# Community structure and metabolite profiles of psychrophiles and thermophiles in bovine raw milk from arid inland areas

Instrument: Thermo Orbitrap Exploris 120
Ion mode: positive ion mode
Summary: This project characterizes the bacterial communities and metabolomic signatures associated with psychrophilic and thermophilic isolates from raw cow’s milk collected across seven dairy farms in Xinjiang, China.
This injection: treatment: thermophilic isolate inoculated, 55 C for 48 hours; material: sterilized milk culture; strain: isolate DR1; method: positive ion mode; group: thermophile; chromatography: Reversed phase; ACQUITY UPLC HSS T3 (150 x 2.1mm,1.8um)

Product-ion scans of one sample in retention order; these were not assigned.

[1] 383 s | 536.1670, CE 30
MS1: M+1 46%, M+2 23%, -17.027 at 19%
{"peakList": [[73.0472, 12.0], [91.0576, 10.1], [114.0734, 7.6], [149.0453, 27.3], [167.0560, 24.2], [223.0646, 6.9], [239.0955, 7.4], [281.0522, 20.5], [282.2803, 7.7], [299.0626, 100.0], [300.0638, 17.0], [344.9783, 25.9], [359.0314, 12.0], [415.0412, 14.4]]}

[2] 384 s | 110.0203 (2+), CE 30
{"peakList": [[77.9989, 40.1], [86.5058, 8.8], [87.0042, 100.0], [88.0044, 8.4], [89.0084, 6.3], [89.5069, 69.0], [98.0139, 8.1], [98.5123, 84.6], [99.0136, 7.3], [99.5124, 13.9], [110.0203, 99.1], [113.9639, 28.8], [131.9746, 14.8], [154.9907, 13.9]]}

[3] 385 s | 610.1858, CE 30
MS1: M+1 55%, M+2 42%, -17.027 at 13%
{"peakList": [[73.0470, 49.3], [91.0577, 31.3], [114.0737, 18.0], [149.0455, 23.1], [167.0560, 18.8], [221.0853, 29.4], [239.0958, 49.0], [285.0107, 79.2], [299.0630, 43.1], [344.9765, 13.9], [355.0712, 100.0], [356.0723, 17.5], [400.9855, 18.5], [418.9974, 20.6]]}

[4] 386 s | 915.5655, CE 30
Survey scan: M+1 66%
{"peakList": [[503.2472, 22.4], [552.2730, 26.2], [565.2461, 40.6], [577.2474, 40.2], [578.2496, 90.7], [579.2576, 100.0], [580.2678, 26.4], [607.2564, 43.8], [608.2632, 30.2], [609.2690, 53.5], [610.2738, 50.6], [637.2662, 46.9], [638.2700, 79.7], [639.2770, 67.9]]}

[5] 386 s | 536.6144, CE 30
{"peakList": [[73.0470, 3.3], [91.0576, 2.9], [149.0455, 7.1], [167.0558, 7.5], [190.0724, 2.1], [223.0643, 1.8], [281.0518, 5.7], [282.2801, 6.1], [299.0626, 23.3], [300.0631, 5.4], [344.9783, 6.4], [359.0284, 2.7], [415.0360, 3.2], [536.6139, 100.0]]}

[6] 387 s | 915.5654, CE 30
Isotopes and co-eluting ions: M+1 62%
{"peakList": [[503.2457, 25.0], [552.2747, 22.0], [565.2455, 42.5], [577.2459, 36.7], [578.2496, 78.5], [579.2576, 100.0], [580.2646, 23.0], [607.2562, 45.2], [608.2618, 29.0], [609.2682, 49.3], [610.2733, 48.1], [637.2674, 35.8], [638.2700, 75.5], [639.2763, 83.5]]}

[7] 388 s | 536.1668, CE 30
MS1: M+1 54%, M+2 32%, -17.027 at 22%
{"peakList": [[73.0469, 13.7], [91.0576, 9.6], [149.0454, 27.0], [167.0559, 24.1], [190.0717, 6.2], [239.0947, 5.8], [281.0517, 22.6], [282.2794, 8.9], [299.0624, 100.0], [300.0628, 16.1], [326.9673, 5.2], [344.9773, 24.3], [359.0303, 11.2], [415.0376, 15.0]]}

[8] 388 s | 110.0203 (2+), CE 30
{"peakList": [[77.9989, 39.2], [86.5058, 6.3], [87.0042, 100.0], [87.5054, 5.5], [88.0044, 5.3], [89.5069, 48.1], [98.0139, 5.5], [98.5123, 69.2], [99.0138, 5.9], [99.5125, 5.5], [110.0203, 44.6], [113.9640, 26.8], [131.9746, 11.6], [154.9907, 7.5]]}

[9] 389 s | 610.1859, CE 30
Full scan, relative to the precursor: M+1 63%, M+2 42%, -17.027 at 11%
{"peakList": [[73.0470, 39.5], [91.0575, 36.3], [114.0736, 24.5], [149.0453, 17.5], [167.0559, 16.9], [221.0849, 24.1], [239.0956, 41.9], [285.0104, 74.8], [299.0626, 46.1], [344.9772, 12.1], [355.0709, 100.0], [356.0715, 20.4], [400.9850, 12.4], [418.9965, 23.1]]}

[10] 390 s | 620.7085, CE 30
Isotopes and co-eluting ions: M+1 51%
{"peakList": [[68.9694, 4.5], [69.0809, 1.2], [89.0600, 0.7], [334.2419, 1.1], [620.7084, 100.0]]}

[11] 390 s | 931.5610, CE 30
{"peakList": [[517.2245, 60.7], [535.2361, 28.7], [561.2147, 39.0], [565.2461, 19.3], [566.2531, 55.2], [567.2592, 13.7], [579.2248, 38.0], [593.2408, 95.7], [594.2461, 37.6], [620.2293, 38.5], [621.2364, 100.0], [622.2402, 27.1], [635.2525, 14.1], [653.2619, 46.3]]}

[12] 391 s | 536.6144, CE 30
{"peakList": [[73.0470, 2.9], [91.0575, 1.9], [149.0452, 6.1], [167.0561, 5.6], [239.0957, 1.8], [281.0526, 5.6], [282.2802, 5.2], [299.0627, 22.0], [300.0627, 5.0], [344.9775, 5.4], [345.9795, 1.8], [359.0292, 3.0], [415.0381, 3.8], [536.6140, 100.0]]}

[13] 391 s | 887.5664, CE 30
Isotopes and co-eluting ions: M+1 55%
{"peakList": [[531.2405, 32.7], [547.2340, 38.3], [548.2415, 84.1], [549.2590, 79.4], [550.2739, 27.1], [580.2661, 13.3], [591.2622, 56.0], [592.2673, 14.7], [607.2544, 45.4], [608.2643, 90.0], [609.2720, 100.0], [610.2751, 17.2], [828.5739, 18.3], [887.5712, 28.2]]}

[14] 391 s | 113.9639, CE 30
{"peakList": [[42.0341, 34.9], [44.0496, 100.0], [69.0703, 31.4], [72.0809, 31.4], [72.9373, 48.5], [86.0716, 26.2], [90.0011, 49.6], [99.0057, 25.9], [113.9641, 44.2]]}

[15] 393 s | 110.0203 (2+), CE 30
{"peakList": [[77.9989, 43.6], [86.5058, 5.1], [87.0042, 100.0], [87.5055, 5.3], [88.0044, 4.6], [89.5069, 61.8], [98.0139, 4.5], [98.5123, 71.7], [99.0137, 6.3], [99.5125, 5.4], [110.0203, 70.8], [113.9640, 29.7], [131.9746, 12.9], [154.9907, 9.9]]}

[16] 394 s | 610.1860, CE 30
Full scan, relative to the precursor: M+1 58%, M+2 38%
{"peakList": [[73.0470, 31.4], [91.0576, 36.4], [114.0736, 28.5], [149.0452, 14.6], [167.0559, 17.8], [221.0850, 26.0], [239.0957, 43.8], [285.0104, 73.0], [299.0625, 46.5], [344.9774, 11.1], [355.0709, 100.0], [356.0713, 20.6], [400.9844, 11.1], [418.9965, 22.9]]}

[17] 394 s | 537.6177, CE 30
{"peakList": [[73.0470, 3.7], [91.0576, 2.4], [149.0455, 5.8], [167.0560, 4.6], [281.0524, 4.0], [281.2957, 3.4], [282.0540, 3.4], [282.2795, 20.4], [283.2837, 2.9], [299.0628, 14.5], [300.0637, 13.0], [301.0603, 6.5], [345.9791, 3.7], [537.6176, 100.0]]}

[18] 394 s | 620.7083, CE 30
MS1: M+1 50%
{"peakList": [[68.9694, 4.4], [69.0809, 1.2], [89.0599, 0.6], [334.2423, 0.8], [620.7083, 100.0]]}

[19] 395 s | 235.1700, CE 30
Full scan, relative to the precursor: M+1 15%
{"peakList": [[57.0701, 22.4], [86.0967, 30.0], [179.1071, 26.1], [235.1705, 100.0]]}

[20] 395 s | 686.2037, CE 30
{"peakList": [[73.0471, 67.9], [91.0576, 40.1], [149.0456, 32.7], [187.1122, 61.9], [221.0853, 26.2], [225.0430, 39.0], [239.0959, 29.1], [285.0100, 25.9], [341.0191, 26.0], [355.0703, 27.2], [357.0687, 20.1], [359.0302, 100.0], [360.0295, 69.7], [361.0275, 63.5]]}

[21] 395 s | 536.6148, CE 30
{"peakList": [[73.0471, 2.9], [91.0575, 2.4], [149.0452, 5.9], [167.0559, 5.6], [239.0956, 1.8], [281.0520, 4.3], [282.2800, 5.2], [299.0628, 19.1], [300.0635, 4.6], [344.9777, 4.6], [345.9785, 1.4], [359.0293, 2.3], [415.0392, 2.9], [536.6141, 100.0]]}

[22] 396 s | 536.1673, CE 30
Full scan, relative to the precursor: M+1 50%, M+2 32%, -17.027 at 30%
{"peakList": [[73.0471, 12.8], [91.0576, 10.3], [114.0737, 6.8], [149.0452, 25.6], [167.0559, 27.3], [239.0955, 7.2], [281.0517, 22.0], [282.2805, 11.4], [299.0627, 100.0], [300.0626, 18.6], [344.9779, 24.2], [345.9772, 7.3], [359.0295, 12.2], [415.0374, 15.6]]}

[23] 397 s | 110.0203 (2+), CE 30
{"peakList": [[77.9989, 42.1], [86.0066, 3.6], [86.5058, 5.3], [87.0043, 100.0], [87.5057, 4.6], [89.5070, 55.2], [90.0085, 4.1], [98.5123, 68.1], [99.0137, 4.8], [99.5125, 4.2], [110.0203, 51.6], [113.9640, 29.6], [131.9746, 13.0], [154.9907, 7.8]]}

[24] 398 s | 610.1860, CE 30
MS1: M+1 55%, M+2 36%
{"peakList": [[73.0470, 47.7], [91.0576, 33.8], [114.0736, 18.4], [149.0452, 20.3], [167.0558, 16.9], [221.0850, 29.1], [239.0957, 40.6], [285.0103, 76.9], [286.0106, 11.5], [299.0626, 45.8], [355.0709, 100.0], [356.0713, 20.0], [400.9846, 12.6], [418.9964, 21.7]]}

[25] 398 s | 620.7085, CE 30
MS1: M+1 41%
{"peakList": [[68.9693, 4.4], [69.0808, 1.2], [334.2422, 0.6], [620.7080, 100.0]]}

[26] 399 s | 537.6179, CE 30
{"peakList": [[73.0470, 3.3], [149.0455, 5.3], [167.0557, 5.4], [281.0524, 3.3], [281.2954, 2.8], [282.0530, 2.9], [282.2798, 17.3], [299.0624, 14.8], [299.3069, 2.5], [300.0633, 11.8], [301.0609, 6.9], [344.9795, 2.9], [345.9781, 3.2], [537.6172, 100.0]]}

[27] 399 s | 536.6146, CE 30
{"peakList": [[73.0471, 2.0], [91.0577, 1.8], [149.0451, 5.1], [167.0558, 5.0], [239.0963, 1.7], [281.0522, 4.5], [282.2800, 4.5], [299.0623, 18.5], [300.0629, 3.7], [344.9767, 4.9], [345.9768, 1.3], [359.0306, 2.5], [415.0385, 2.8], [536.6136, 100.0]]}

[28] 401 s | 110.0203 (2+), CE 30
{"peakList": [[68.9935, 3.8], [77.9989, 49.5], [86.5058, 4.9], [87.0042, 100.0], [87.5056, 5.2], [89.5069, 55.9], [90.0085, 4.5], [98.5122, 68.4], [99.0136, 6.0], [99.5124, 5.7], [110.0203, 52.2], [113.9639, 30.5], [131.9746, 13.6], [154.9907, 8.2]]}

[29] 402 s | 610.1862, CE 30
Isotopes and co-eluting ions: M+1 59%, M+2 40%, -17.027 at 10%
{"peakList": [[73.0471, 43.0], [91.0576, 34.4], [114.0736, 21.3], [149.0453, 19.1], [167.0558, 17.8], [221.0851, 28.7], [239.0958, 44.8], [285.0107, 72.2], [299.0627, 45.1], [344.9777, 11.5], [355.0711, 100.0], [356.0721, 20.5], [400.9860, 12.7], [418.9964, 21.3]]}

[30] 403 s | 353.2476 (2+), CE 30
{"peakList": [[81.0702, 19.8], [83.0859, 18.2], [85.1015, 25.7], [95.0858, 39.8], [97.1014, 11.0], [103.0757, 30.2], [109.1019, 19.0], [311.1682, 42.5], [328.1828, 11.1], [329.1786, 100.0], [330.1808, 12.9], [347.1888, 15.4], [385.2060, 36.7], [426.2351, 12.1]]}

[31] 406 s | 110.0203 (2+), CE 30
{"peakList": [[77.9989, 57.0], [86.0066, 4.2], [86.5058, 5.2], [87.0042, 100.0], [87.5056, 4.8], [88.0044, 4.5], [89.5069, 50.1], [98.5122, 58.1], [99.0136, 4.6], [99.5124, 4.4], [110.0203, 33.3], [113.9639, 39.8], [131.9745, 12.9], [154.9906, 5.7]]}

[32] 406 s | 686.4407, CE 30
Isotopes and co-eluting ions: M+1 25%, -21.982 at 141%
{"peakList": [[73.0471, 2.4], [91.0576, 1.0], [149.0454, 1.1], [221.0845, 0.8], [225.0430, 1.3], [239.0955, 1.3], [282.2799, 0.7], [285.0119, 0.9], [299.0631, 0.7], [357.0704, 1.1], [359.0297, 2.4], [360.0305, 1.8], [361.0275, 3.1], [686.4409, 100.0]]}

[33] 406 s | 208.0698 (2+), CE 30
{"peakList": [[57.0701, 100.0], [113.9641, 21.7], [131.4941, 12.3], [140.4995, 20.5], [143.0025, 13.5], [148.0872, 18.0], [152.0074, 19.7], [163.5158, 15.1], [165.1138, 60.6], [166.0982, 26.4], [194.9747, 17.0], [217.9906, 27.6], [251.0373, 75.1], [274.0536, 75.2]]}

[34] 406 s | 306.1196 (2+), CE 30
{"peakList": [[105.0338, 28.6], [149.0235, 42.2], [193.9941, 33.2], [205.5021, 18.3], [238.9647, 20.9], [251.0374, 100.0], [274.0531, 25.3], [295.0272, 19.9], [324.9799, 46.6], [335.0954, 31.7], [351.0890, 30.4], [381.0426, 45.4], [411.1277, 22.0], [511.1839, 24.7]]}

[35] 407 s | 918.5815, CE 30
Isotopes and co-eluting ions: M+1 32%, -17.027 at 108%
{"peakList": [[552.2729, 31.0], [565.2467, 49.9], [566.2496, 41.7], [578.2498, 34.2], [579.2582, 100.0], [580.2636, 83.2], [607.2552, 47.0], [608.2598, 43.4], [610.2720, 32.8], [637.4815, 34.8], [638.2696, 34.8], [639.2779, 69.8], [639.4901, 26.8], [640.2824, 50.2]]}

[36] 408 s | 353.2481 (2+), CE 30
{"peakList": [[81.0701, 26.5], [83.0858, 12.7], [85.1015, 25.9], [95.0857, 40.2], [103.0757, 29.2], [109.1018, 17.7], [113.9645, 11.2], [311.1671, 45.8], [328.1809, 10.9], [329.1789, 100.0], [330.1814, 19.2], [347.1900, 17.6], [385.2045, 40.8], [426.2343, 10.9]]}

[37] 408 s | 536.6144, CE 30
{"peakList": [[73.0470, 2.1], [91.0576, 1.6], [149.0452, 3.9], [167.0559, 3.7], [190.0724, 1.1], [239.0950, 1.0], [281.0519, 3.1], [282.2800, 3.2], [299.0626, 14.0], [300.0626, 2.9], [344.9773, 3.5], [359.0299, 1.7], [415.0372, 2.1], [536.6137, 100.0]]}

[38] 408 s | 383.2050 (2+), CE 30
{"peakList": [[81.0700, 1.8], [95.0856, 2.2], [102.6807, 1.1], [109.1013, 2.5], [267.1212, 5.2], [271.2865, 1.3], [281.1366, 3.5], [327.0824, 2.1], [327.1426, 19.0], [328.1454, 1.7], [383.2052, 100.0]]}

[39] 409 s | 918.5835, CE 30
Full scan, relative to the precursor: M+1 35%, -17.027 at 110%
{"peakList": [[503.2445, 30.4], [552.2733, 36.8], [565.2465, 48.4], [566.2491, 42.9], [578.2487, 31.7], [579.2584, 100.0], [580.2640, 83.1], [607.2553, 52.4], [608.2602, 42.3], [637.4805, 37.0], [638.2686, 30.2], [639.2792, 65.4], [639.4935, 36.5], [640.2819, 47.6]]}

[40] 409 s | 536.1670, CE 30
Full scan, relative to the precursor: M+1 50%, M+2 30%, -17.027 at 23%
{"peakList": [[73.0471, 12.0], [91.0577, 10.8], [149.0453, 27.8], [167.0558, 25.4], [223.0642, 6.7], [239.0964, 8.5], [281.0523, 22.9], [282.2803, 10.9], [299.0627, 100.0], [300.0636, 16.5], [322.0801, 6.7], [344.9773, 27.3], [359.0293, 12.8], [415.0382, 15.8]]}

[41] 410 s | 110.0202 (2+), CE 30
{"peakList": [[77.9989, 58.4], [86.5058, 4.7], [87.0042, 100.0], [87.5054, 5.2], [88.0044, 4.4], [89.5069, 53.4], [90.0085, 3.8], [98.5123, 60.1], [99.0138, 4.8], [99.5124, 5.0], [110.0203, 36.1], [113.9640, 34.7], [131.9746, 13.2], [154.9906, 6.2]]}

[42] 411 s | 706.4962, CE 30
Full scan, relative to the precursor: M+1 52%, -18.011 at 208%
{"peakList": [[87.0444, 2.1], [89.0598, 5.1], [133.0865, 2.6], [164.0936, 2.1], [184.0740, 7.0], [439.2044, 15.0], [495.2671, 100.0], [496.2697, 17.5], [551.3297, 58.4], [552.3336, 10.1], [607.3931, 14.5], [608.3932, 3.3]]}

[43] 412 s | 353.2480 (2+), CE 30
{"peakList": [[81.0702, 17.4], [83.0858, 18.8], [85.1014, 26.3], [95.0859, 30.0], [103.0757, 15.8], [109.1010, 15.8], [146.9743, 12.6], [311.1678, 48.7], [312.1719, 10.9], [329.1784, 100.0], [330.1831, 18.8], [347.1895, 14.5], [385.2048, 50.8], [386.2080, 10.8]]}

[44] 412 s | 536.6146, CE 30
{"peakList": [[73.0470, 2.3], [91.0576, 1.3], [149.0452, 3.7], [167.0558, 3.7], [190.0719, 0.9], [239.0959, 1.2], [281.0515, 3.1], [282.2798, 3.6], [299.0625, 14.1], [300.0629, 3.4], [344.9777, 3.4], [359.0301, 1.8], [415.0373, 2.1], [536.6138, 100.0]]}

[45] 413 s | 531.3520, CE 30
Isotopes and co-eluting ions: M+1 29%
{"peakList": [[59.0405, 4.3], [531.3510, 100.0]]}

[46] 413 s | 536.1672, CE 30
{"peakList": [[73.0470, 14.0], [91.0576, 9.9], [149.0453, 28.0], [167.0559, 25.4], [223.0649, 7.9], [239.0961, 9.1], [281.0516, 27.1], [282.2800, 9.4], [299.0627, 100.0], [300.0635, 18.3], [322.0784, 7.4], [344.9775, 27.1], [359.0313, 13.4], [415.0386, 16.8]]}

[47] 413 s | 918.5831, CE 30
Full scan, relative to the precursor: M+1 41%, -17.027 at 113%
{"peakList": [[552.2742, 34.6], [565.2463, 55.7], [566.2499, 40.0], [578.2498, 29.6], [579.2584, 100.0], [580.2637, 81.7], [607.2551, 50.0], [608.2606, 43.3], [610.2724, 28.9], [637.4808, 38.6], [638.2703, 28.7], [639.2781, 66.1], [639.4937, 37.7], [640.2820, 48.0]]}

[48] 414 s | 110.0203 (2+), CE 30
{"peakList": [[68.9935, 3.5], [77.9989, 56.9], [86.5058, 4.0], [87.0042, 100.0], [87.5055, 6.0], [88.0044, 4.0], [89.5069, 53.0], [98.5123, 58.7], [99.0136, 4.4], [99.5124, 5.5], [110.0203, 34.8], [113.9639, 33.9], [131.9746, 13.2], [154.9906, 6.2]]}

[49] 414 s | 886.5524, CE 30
{"peakList": [[531.2410, 12.7], [547.2353, 100.0], [548.2414, 94.3], [549.2692, 53.1], [550.2766, 8.4], [579.2616, 16.7], [580.2648, 14.5], [591.2620, 24.4], [606.2488, 24.8], [607.2557, 86.7], [608.2645, 90.4], [609.2720, 37.9], [827.5731, 19.2], [858.5637, 9.0]]}

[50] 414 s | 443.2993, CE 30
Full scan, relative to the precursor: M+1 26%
{"peakList": [[57.0699, 1.6], [67.0547, 0.9], [175.0146, 2.9], [340.3856, 0.9], [397.8802, 0.9], [441.3912, 1.0], [443.2957, 100.0]]}

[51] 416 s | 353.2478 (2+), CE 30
{"peakList": [[81.0703, 21.1], [83.0859, 16.8], [85.1016, 23.3], [95.0859, 34.5], [103.0757, 19.4], [109.1018, 17.4], [146.9751, 11.5], [311.1678, 53.4], [329.1786, 100.0], [330.1817, 22.0], [347.1884, 21.8], [385.2043, 47.7], [386.2087, 11.5], [426.2322, 12.2]]}

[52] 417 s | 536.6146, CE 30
{"peakList": [[73.0470, 1.5], [91.0576, 1.4], [114.0735, 1.0], [149.0453, 3.1], [167.0557, 3.0], [239.0951, 0.9], [281.0515, 2.8], [282.2803, 2.7], [299.0626, 11.5], [300.0629, 2.7], [344.9772, 2.9], [359.0293, 1.6], [415.0383, 1.7], [536.6138, 100.0]]}

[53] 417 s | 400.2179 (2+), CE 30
{"peakList": [[147.1176, 100.0], [161.1342, 10.7], [184.0735, 45.4], [264.2699, 31.8], [352.6810, 16.6], [473.1579, 20.5], [491.1654, 53.8], [492.1726, 10.7], [514.1834, 20.7], [547.2279, 64.0], [548.2324, 20.2], [588.2563, 42.9], [589.2617, 15.1], [611.2726, 16.6]]}

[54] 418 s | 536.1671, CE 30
{"peakList": [[73.0469, 14.2], [91.0576, 9.5], [149.0453, 27.6], [167.0558, 26.0], [190.0718, 5.8], [225.0434, 5.8], [239.0966, 7.5], [281.0516, 23.6], [282.2806, 9.7], [299.0625, 100.0], [300.0632, 16.5], [344.9780, 24.6], [359.0295, 14.2], [415.0376, 14.4]]}

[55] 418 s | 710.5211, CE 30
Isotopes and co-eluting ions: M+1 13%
{"peakList": [[132.1023, 2.8], [276.2702, 2.5], [439.2050, 9.5], [440.2079, 19.4], [441.2099, 4.0], [495.2667, 39.9], [496.2708, 100.0], [497.2738, 37.5], [498.2762, 3.0], [551.3303, 14.0], [552.3339, 59.2], [553.3365, 28.2], [608.3954, 14.3], [609.4011, 8.7]]}

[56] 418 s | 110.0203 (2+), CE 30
{"peakList": [[77.9989, 53.6], [86.5058, 3.8], [87.0042, 100.0], [87.5056, 5.1], [88.0045, 4.1], [89.5069, 49.9], [90.0085, 4.1], [98.5123, 59.9], [99.0136, 4.9], [99.5124, 4.6], [110.0203, 36.0], [113.9640, 31.5], [131.9746, 12.0], [154.9907, 6.5]]}

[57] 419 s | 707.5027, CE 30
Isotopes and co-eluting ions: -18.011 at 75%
{"peakList": [[439.2045, 15.1], [495.2669, 100.0], [496.2706, 11.1], [551.3297, 62.0], [552.3335, 6.7], [607.3926, 16.8], [608.3926, 2.0]]}

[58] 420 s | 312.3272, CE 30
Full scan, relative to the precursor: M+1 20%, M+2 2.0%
{"peakList": [[256.2651, 0.6], [312.3270, 100.0]]}

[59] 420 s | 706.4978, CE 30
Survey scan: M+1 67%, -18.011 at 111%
{"peakList": [[164.0935, 2.1], [184.0742, 4.0], [383.1397, 2.2], [439.2045, 15.8], [495.2670, 100.0], [496.2700, 18.6], [551.3297, 61.2], [552.3338, 12.1], [607.3936, 15.7], [608.3923, 3.3]]}

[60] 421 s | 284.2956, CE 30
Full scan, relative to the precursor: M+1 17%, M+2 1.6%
{"peakList": [[116.1072, 0.7], [284.2955, 100.0]]}

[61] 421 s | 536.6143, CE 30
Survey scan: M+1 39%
{"peakList": [[73.0470, 1.2], [91.0577, 0.7], [149.0452, 2.2], [167.0559, 2.2], [239.0956, 0.7], [264.2696, 0.6], [281.0515, 1.7], [282.2802, 2.2], [299.0625, 7.9], [300.0638, 1.9], [344.9771, 2.0], [359.0303, 1.1], [415.0385, 1.3], [536.6137, 100.0]]}

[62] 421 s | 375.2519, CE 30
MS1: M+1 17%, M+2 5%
{"peakList": [[86.0966, 5.4], [111.1463, 0.6], [124.9561, 0.7], [249.1103, 1.8], [278.2491, 1.0], [332.7011, 0.6], [375.2516, 100.0]]}

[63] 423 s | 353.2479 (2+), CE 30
{"peakList": [[81.0698, 24.4], [83.0860, 16.9], [85.1015, 16.3], [95.0858, 29.2], [97.1015, 9.9], [103.0759, 23.0], [109.1017, 22.5], [146.9744, 13.0], [311.1674, 49.4], [329.1784, 100.0], [330.1842, 19.2], [347.1902, 18.0], [385.2049, 35.5], [426.2324, 15.5]]}

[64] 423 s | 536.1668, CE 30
{"peakList": [[73.0470, 15.7], [91.0576, 7.3], [149.0454, 31.5], [167.0559, 27.1], [190.0731, 9.0], [239.0954, 8.2], [281.0526, 28.8], [282.2801, 11.5], [299.0628, 100.0], [300.0639, 17.8], [322.0787, 8.4], [344.9774, 22.7], [359.0283, 12.6], [415.0396, 16.7]]}

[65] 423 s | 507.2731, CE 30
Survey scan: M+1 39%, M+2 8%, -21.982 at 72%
{"peakList": [[89.0599, 0.6], [359.1843, 2.0], [507.2656, 100.0]]}

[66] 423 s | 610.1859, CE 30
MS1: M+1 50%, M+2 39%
{"peakList": [[73.0470, 61.0], [91.0576, 26.6], [114.0736, 12.7], [149.0453, 23.2], [167.0558, 15.2], [221.0849, 33.3], [239.0957, 39.9], [281.0519, 14.6], [285.0105, 73.7], [299.0627, 45.4], [355.0710, 100.0], [356.0717, 20.6], [400.9861, 18.1], [418.9966, 16.6]]}

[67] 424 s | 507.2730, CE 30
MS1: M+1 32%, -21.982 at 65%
{"peakList": [[89.0597, 0.6], [359.1851, 2.3], [360.1868, 1.0], [507.2699, 100.0]]}

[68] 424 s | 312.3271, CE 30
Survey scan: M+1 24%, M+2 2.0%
{"peakList": [[312.2310, 0.7], [312.3269, 100.0]]}

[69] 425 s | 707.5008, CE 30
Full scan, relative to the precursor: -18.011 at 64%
{"peakList": [[439.2046, 15.1], [495.2673, 100.0], [496.2705, 11.6], [551.3300, 61.9], [552.3339, 7.7], [607.3929, 17.5], [707.5002, 21.3]]}

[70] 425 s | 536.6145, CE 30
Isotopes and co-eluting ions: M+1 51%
{"peakList": [[73.0470, 1.2], [91.0576, 0.7], [149.0453, 2.4], [167.0560, 2.2], [223.0647, 0.6], [264.2693, 0.9], [281.0511, 1.7], [282.2804, 2.1], [299.0626, 8.3], [300.0627, 1.8], [344.9783, 2.0], [359.0291, 1.0], [415.0411, 0.9], [536.6139, 100.0]]}

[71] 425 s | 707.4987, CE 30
{"peakList": [[439.2046, 15.1], [495.2672, 100.0], [496.2707, 12.9], [551.3300, 61.5], [552.3336, 8.0], [607.3931, 16.9], [608.3975, 2.4], [663.4556, 2.1], [707.5011, 20.5]]}

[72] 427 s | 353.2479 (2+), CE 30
{"peakList": [[81.0703, 21.7], [83.0858, 14.7], [85.1016, 18.3], [95.0858, 36.4], [97.1013, 9.4], [103.0758, 24.1], [109.1018, 16.6], [123.1177, 10.2], [311.1679, 44.3], [329.1786, 100.0], [330.1808, 24.1], [347.1884, 21.1], [385.2056, 47.8], [386.2095, 10.6]]}

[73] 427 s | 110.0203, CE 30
{"peakList": [[42.0340, 27.8], [68.9935, 3.4], [77.9989, 52.1], [86.0066, 3.3], [87.0042, 100.0], [88.0044, 5.2], [90.0085, 3.1], [96.0096, 2.7], [98.0141, 2.7], [99.0137, 5.2], [110.0203, 31.5]]}

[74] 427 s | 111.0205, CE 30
{"peakList": [[42.0340, 28.6], [68.9935, 3.8], [77.9990, 48.7], [78.9990, 2.1], [87.0042, 100.0], [88.0044, 13.7], [89.0022, 3.5], [90.0085, 6.3], [96.0096, 2.9], [97.0099, 3.1], [99.0136, 8.1], [111.0205, 8.8]]}

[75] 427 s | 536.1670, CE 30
{"peakList": [[73.0470, 14.7], [91.0575, 8.5], [149.0454, 27.0], [167.0560, 23.4], [223.0640, 6.4], [239.0972, 8.3], [264.2700, 12.1], [281.0520, 23.0], [282.2810, 11.6], [299.0628, 100.0], [300.0628, 15.9], [344.9770, 23.3], [359.0318, 14.4], [415.0401, 13.6]]}

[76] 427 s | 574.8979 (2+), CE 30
{"peakList": [[121.1016, 91.4], [123.1172, 100.0], [133.1018, 49.8], [135.1173, 87.4], [137.1339, 54.4], [147.1177, 36.1], [149.1331, 34.7], [161.1333, 34.3], [239.2370, 44.6], [261.2222, 38.7], [262.2267, 39.3], [263.2371, 70.1], [829.5167, 50.9], [873.5315, 53.5]]}

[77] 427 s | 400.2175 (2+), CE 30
{"peakList": [[147.1172, 100.0], [161.1335, 12.6], [184.0743, 26.0], [264.2698, 21.5], [352.6801, 10.8], [473.1545, 13.4], [491.1657, 58.7], [492.1711, 11.5], [514.1830, 16.7], [547.2278, 61.6], [548.2340, 27.7], [588.2543, 44.8], [589.2545, 17.7], [611.2750, 14.1]]}

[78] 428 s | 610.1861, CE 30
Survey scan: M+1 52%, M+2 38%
{"peakList": [[73.0470, 53.4], [91.0576, 29.2], [114.0736, 18.1], [149.0452, 22.7], [167.0559, 15.0], [221.0851, 32.1], [239.0957, 42.3], [285.0105, 76.4], [299.0627, 46.3], [344.9777, 12.5], [355.0710, 100.0], [356.0715, 22.9], [400.9859, 14.9], [418.9963, 19.1]]}

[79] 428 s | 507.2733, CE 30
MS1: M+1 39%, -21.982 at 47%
{"peakList": [[57.0696, 1.2], [71.0855, 1.2], [81.0699, 0.9], [89.0596, 3.2], [97.1014, 0.8], [133.0855, 1.6], [226.9385, 1.0], [359.1794, 2.4], [507.2676, 100.0]]}

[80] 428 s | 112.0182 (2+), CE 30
{"peakList": [[78.9990, 12.6], [88.0044, 90.0], [88.5030, 15.4], [89.0022, 51.1], [90.5070, 23.4], [91.5049, 14.4], [97.0098, 24.4], [98.0072, 11.4], [99.5125, 100.0], [100.0116, 13.4], [100.5101, 60.4], [112.0182, 38.4], [115.9643, 13.9], [133.9751, 10.9]]}

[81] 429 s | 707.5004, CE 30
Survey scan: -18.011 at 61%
{"peakList": [[439.2043, 15.5], [495.2669, 100.0], [496.2703, 14.3], [551.3297, 58.3], [552.3334, 9.0], [607.3926, 16.8], [608.3956, 2.5], [707.4927, 11.1]]}

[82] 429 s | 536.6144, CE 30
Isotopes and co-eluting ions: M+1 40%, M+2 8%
{"peakList": [[73.0470, 1.0], [91.0576, 0.9], [149.0451, 1.9], [167.0556, 1.6], [239.0965, 0.7], [264.2693, 1.3], [281.0518, 1.8], [282.2794, 2.1], [299.0624, 6.4], [300.0628, 1.3], [344.9777, 1.8], [359.0295, 1.0], [415.0405, 1.0], [536.6137, 100.0]]}

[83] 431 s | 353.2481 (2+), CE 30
{"peakList": [[81.0704, 22.4], [83.0858, 13.3], [85.1014, 25.1], [95.0858, 40.2], [97.1013, 11.9], [103.0755, 23.6], [109.1018, 19.4], [146.9744, 13.0], [311.1677, 43.9], [312.1713, 12.3], [329.1783, 100.0], [330.1816, 19.3], [347.1895, 23.9], [385.2055, 35.8]]}

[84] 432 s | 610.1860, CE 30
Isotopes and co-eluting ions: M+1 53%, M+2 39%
{"peakList": [[73.0470, 55.1], [91.0576, 26.4], [114.0736, 13.9], [149.0451, 21.1], [167.0559, 15.9], [221.0850, 27.8], [239.0956, 38.0], [285.0105, 75.5], [299.0626, 45.4], [344.9774, 13.2], [355.0710, 100.0], [356.0717, 21.0], [400.9856, 16.6], [418.9963, 19.4]]}

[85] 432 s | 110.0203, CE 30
{"peakList": [[42.0340, 27.1], [68.9935, 2.6], [77.9989, 48.1], [86.0066, 3.5], [87.0042, 100.0], [88.0044, 5.1], [90.0086, 3.3], [96.0096, 2.8], [98.0143, 2.5], [99.0137, 4.8], [110.0203, 37.4]]}

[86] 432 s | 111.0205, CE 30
{"peakList": [[42.0340, 30.0], [68.9935, 3.7], [69.0701, 4.4], [77.9989, 48.3], [87.0042, 100.0], [88.0044, 16.1], [89.0020, 3.0], [90.0084, 5.9], [96.0097, 2.5], [97.0098, 3.2], [99.0136, 7.9], [111.0205, 8.4]]}

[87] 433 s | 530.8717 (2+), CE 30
{"peakList": [[133.0868, 25.1], [201.1861, 30.3], [532.3729, 20.3], [595.3729, 30.0], [639.3978, 38.6], [653.4131, 23.7], [683.4189, 51.2], [684.4224, 18.9], [697.4332, 24.3], [741.4647, 76.9], [785.4865, 100.0], [786.4904, 27.3], [829.5180, 53.2], [830.5189, 25.0]]}

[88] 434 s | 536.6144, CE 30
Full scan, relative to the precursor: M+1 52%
{"peakList": [[73.0469, 0.8], [149.0455, 1.6], [167.0561, 1.4], [264.2697, 1.1], [281.0521, 1.4], [282.2794, 1.6], [299.0625, 5.3], [300.0638, 1.1], [344.9781, 1.1], [359.0281, 0.5], [415.0375, 0.8], [536.6138, 100.0]]}

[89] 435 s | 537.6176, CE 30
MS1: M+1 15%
{"peakList": [[149.0454, 1.5], [167.0559, 1.6], [281.0522, 1.2], [281.2963, 1.1], [282.0527, 1.2], [282.2800, 5.0], [283.2836, 0.9], [299.0628, 3.5], [299.3081, 1.2], [300.0645, 3.7], [301.0601, 1.8], [345.9775, 1.1], [416.0375, 0.9], [537.6172, 100.0]]}

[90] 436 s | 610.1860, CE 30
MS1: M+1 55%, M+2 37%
{"peakList": [[73.0470, 50.7], [91.0576, 26.4], [114.0736, 16.3], [149.0452, 21.9], [167.0559, 15.7], [221.0850, 30.4], [239.0957, 36.8], [281.0517, 12.5], [285.0105, 72.9], [299.0626, 44.0], [355.0710, 100.0], [356.0717, 20.9], [400.9853, 14.8], [418.9964, 17.7]]}

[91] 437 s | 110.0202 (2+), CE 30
{"peakList": [[68.9935, 3.9], [77.9990, 50.5], [86.5058, 4.0], [87.0043, 100.0], [87.5058, 5.0], [88.0045, 5.1], [89.5070, 55.8], [98.5123, 63.4], [99.0137, 5.6], [99.5124, 6.2], [110.0204, 46.1], [113.9640, 31.6], [131.9746, 13.6], [154.9907, 7.5]]}
